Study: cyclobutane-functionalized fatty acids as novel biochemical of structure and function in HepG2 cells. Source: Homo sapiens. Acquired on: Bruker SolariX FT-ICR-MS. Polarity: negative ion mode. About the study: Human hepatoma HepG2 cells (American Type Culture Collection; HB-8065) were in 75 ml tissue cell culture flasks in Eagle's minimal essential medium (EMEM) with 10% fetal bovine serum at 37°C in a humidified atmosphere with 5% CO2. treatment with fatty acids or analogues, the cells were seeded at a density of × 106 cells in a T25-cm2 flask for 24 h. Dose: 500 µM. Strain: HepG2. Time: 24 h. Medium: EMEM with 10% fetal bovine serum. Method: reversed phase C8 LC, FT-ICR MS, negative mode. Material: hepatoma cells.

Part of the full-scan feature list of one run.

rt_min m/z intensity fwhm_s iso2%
2.66 671.067 1.6e5 19 -
11.43 459.196 1.6e5 17 -
12.61 448.168 3.9e5 16 -
12.64 431.178 1.2e6 12 -
12.64 499.163 7.1e5 16 -
12.66 421.150 3.5e5 17 39
13.90 437.285 1.7e5 12 -
14.05 265.146 6.0e5 20 -
14.42 867.507 3.3e5 12 -
14.46 823.483 4.0e5 12 -
14.52 735.436 5.6e5 13 -
14.52 779.460 3.8e5 14 -
14.52 824.486 1.8e5 16 -
14.58 647.387 2.9e5 13 -
14.60 691.412 2.8e5 13 -
14.67 603.363 1.5e5 13 -
15.05 279.161 3.0e5 11 -
15.10 397.222 2.2e5 11 -
15.15 441.247 2.0e5 11 -
15.40 311.166 3.1e5 13 -
15.76 323.187 1.6e5 15 -
15.99 293.177 3.0e5 12 -
15.99 367.212 2.7e5 15 -
16.05 411.237 3.1e5 13 -
16.06 455.262 2.9e5 11 -
16.11 499.287 2.2e5 17 -
16.22 854.567 2.0e5 19 -
16.24 325.181 4.8e5 7 -
16.27 500.270 2.2e5 12 -
16.27 828.553 2.0e5 20 -
16.28 802.539 2.3e5 16 -
16.30 325.181 5.9e5 7 -
16.31 219.174 4.0e5 6 -
16.31 776.525 2.6e5 15 -
16.36 219.174 4.3e5 4 -
16.39 790.540 3.6e5 16 -
16.39 299.199 3.5e5 14 -
16.39 829.557 1.6e5 14 -
16.40 806.570 1.1e6 17 -
16.40 832.585 3.4e5 15 -
